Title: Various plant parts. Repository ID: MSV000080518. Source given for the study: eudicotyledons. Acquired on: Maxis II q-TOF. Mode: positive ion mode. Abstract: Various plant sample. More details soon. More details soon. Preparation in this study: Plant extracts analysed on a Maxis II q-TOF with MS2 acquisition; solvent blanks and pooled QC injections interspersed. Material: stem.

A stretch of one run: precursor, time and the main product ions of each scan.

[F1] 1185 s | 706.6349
strong (>30%): 409.3813 203.1783 410.3846
medium (5-30%): 191.1778 163.1472 217.1937 189.1623 205.1935 149.1317 109.1013 137.1317 247.2405 219.2090 204.1813 95.0861 135.1167 123.1159 177.1628 121.1009 161.1311
weak (<5%): 689.6221 299.2713 151.1468 411.3870 259.2395 261.2549 192.1822 218.1970

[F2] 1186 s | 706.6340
strong (>30%): 409.3822 203.1785 410.3850
medium (5-30%): 191.1790 163.1472 189.1633 217.1940 149.1325 205.1932 219.2094 137.1324 109.1006 247.2417 95.0854 204.1821 689.6202 177.1637 123.1163 135.1154
weak (<5%): 161.1323 411.3882 121.1012 299.2726 192.1825 261.2565 257.2245

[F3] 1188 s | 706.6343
strong (>30%): 409.3820 203.1792 410.3851
medium (5-30%): 163.1476 191.1784 189.1622 217.1938 149.1321 109.1013 205.1936 137.1321 219.2106 95.0852 247.2406 177.1626 123.1159 204.1826 135.1166 689.6200 161.1314
weak (<5%): 261.2562 121.1010 299.2718 411.3864 245.2249 151.1474 175.1492 690.6265

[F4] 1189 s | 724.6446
strong (>30%): 409.3820 191.1786 410.3853
medium (5-30%): 109.1019 219.2106 217.1932 205.1946 689.6191 203.1785 149.1317 163.1472 189.1622 192.1799 123.1156 95.0854 301.2884 135.1163 690.6274
weak (<5%): 121.1004 177.1633 161.1336 137.1305 411.3876 271.2400 107.0839 257.2252 151.1470 231.2111

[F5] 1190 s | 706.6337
strong (>30%): 409.3817 203.1791 410.3843
medium (5-30%): 191.1792 163.1474 189.1635 149.1318 217.1935 109.1016 205.1935 137.1318 123.1168 219.2092 95.0853 247.2406 135.1159 204.1837 177.1632 121.1004 161.1323
weak (<5%): 151.1471 175.1482 299.2722 689.6216 411.3902 218.1969 259.2412 192.1816

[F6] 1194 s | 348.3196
strong (>30%): 313.2682 290.1595 223.1180 239.2370 97.1077 331.3024 230.1388
medium (5-30%): 194.9948 109.0981 231.1471 130.0712 333.1369 179.0825 330.0779 255.0464 121.0664 157.1141 332.2775 91.0706 228.0175 313.3422 132.0534 151.0954 287.1890 330.2946 173.1286 307.2073 110.0721

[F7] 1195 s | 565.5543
strong (>30%): 299.3041 327.3360 282.2796 281.2937 309.3240 310.3120
medium (5-30%): 328.3388 300.3068 283.2803 311.3118 547.4374
weak (<5%): 548.4400

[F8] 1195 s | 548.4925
strong (>30%): 149.0592 167.0698 419.3506 107.0495 475.4139
medium (5-30%): 420.3549 476.4135 150.0620 168.0741 163.1115 205.1214
weak (<5%): 219.1744 421.3557 108.0526

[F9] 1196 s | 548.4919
strong (>30%): 149.0597 167.0699 419.3511 475.4142 107.0494
medium (5-30%): 420.3542 476.4169 150.0628 163.1113 168.0735 205.1224
weak (<5%): 421.3582 219.1734 108.0531 477.4199

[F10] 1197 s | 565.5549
strong (>30%): 299.3039 327.3367 282.2802 281.2941 310.3109 309.3254
medium (5-30%): 328.3403 300.3104 283.2812 311.3124
weak (<5%): 547.4395

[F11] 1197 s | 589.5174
strong (>30%): 149.0594 419.3520 167.0708 587.5388 107.0503
medium (5-30%): 475.4248 420.3482 163.1111 168.0724 309.3307 107.0769 476.4394 167.0953 133.0834 108.0500 84.0754 151.0661 133.1086 205.1216 112.0181 183.2001 189.1073 100.0857 87.1173 292.1082 335.2737 501.3053 219.1656

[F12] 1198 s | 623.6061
strong (>30%): 565.5693 566.5611
medium (5-30%): 191.1753 217.1918 409.3891 281.2971 622.0219 95.0921 111.1122 309.3170 97.1247 299.3088 565.6608 219.1977 254.2911 313.2858 109.0980 255.2398 163.1612 547.5233 327.3455 203.1814 608.0211 149.8808 123.1180 351.1267 99.0442 289.2541

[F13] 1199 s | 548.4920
strong (>30%): 149.0597 167.0699 419.3507 475.4129 107.0492
medium (5-30%): 420.3538 476.4167 163.1116 150.0628 168.0737 205.1209
weak (<5%): 219.1736 421.3568 108.0528

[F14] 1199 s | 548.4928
strong (>30%): 419.3509 149.0594 167.0697 475.4134 107.0493 420.3535
medium (5-30%): 476.4163 163.1106 150.0620 168.0731 205.1212 219.1743
weak (<5%): 421.3557 477.4208 108.0527

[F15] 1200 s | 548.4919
strong (>30%): 149.0593 167.0697 419.3502 475.4126 107.0490
medium (5-30%): 420.3528 476.4158 163.1111 150.0619 168.0730 205.1207
weak (<5%): 219.1728 421.3564

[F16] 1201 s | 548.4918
strong (>30%): 149.0592 167.0692 419.3496 475.4117 107.0490
medium (5-30%): 420.3527 476.4162 150.0627 163.1103 168.0725 205.1206
weak (<5%): 219.1716

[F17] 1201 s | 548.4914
strong (>30%): 419.3496 167.0697 149.0594 475.4117 107.0490
medium (5-30%): 420.3517 476.4153 163.1107 150.0616 168.0729 205.1204
weak (<5%): 421.3551 219.1729 477.4216

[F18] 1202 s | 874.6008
strong (>30%): 383.2190 295.1673 279.1722 665.4738
medium (5-30%): 277.1569 313.1773 384.2226 666.4791 296.1703 365.2083 409.2343 559.4109 267.1718 280.1749 97.0645 278.1588
weak (<5%): 575.3337 225.1262 391.2223 560.4180 366.2132 237.1266 183.1145 314.1782 761.5347 647.4639 667.4775 297.1466

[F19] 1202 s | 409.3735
strong (>30%): 409.3784 191.1783 149.1311 205.1938 203.1786
medium (5-30%): 217.1929 109.1011 163.1473 95.0864 135.1163 123.1157 177.1626 219.2096 121.1002 192.1818 137.1316 107.0846 189.1620 231.2086 206.1989 299.2707 147.1147 257.2258 218.1977 245.2252
weak (<5%): 161.1327 175.1459 271.2378

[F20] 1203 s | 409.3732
strong (>30%): 409.3736 191.1752 149.1288 205.1888 203.1746
medium (5-30%): 109.0991 217.1891 123.1138 163.1435 135.1138 121.0977 219.2036 137.1297 177.1587 95.0836 192.1775 204.1773 299.2655 189.1577 257.2213 107.0826 147.1107 218.1921 175.1426 161.1300
weak (<5%): 81.0686 231.2092 206.1956
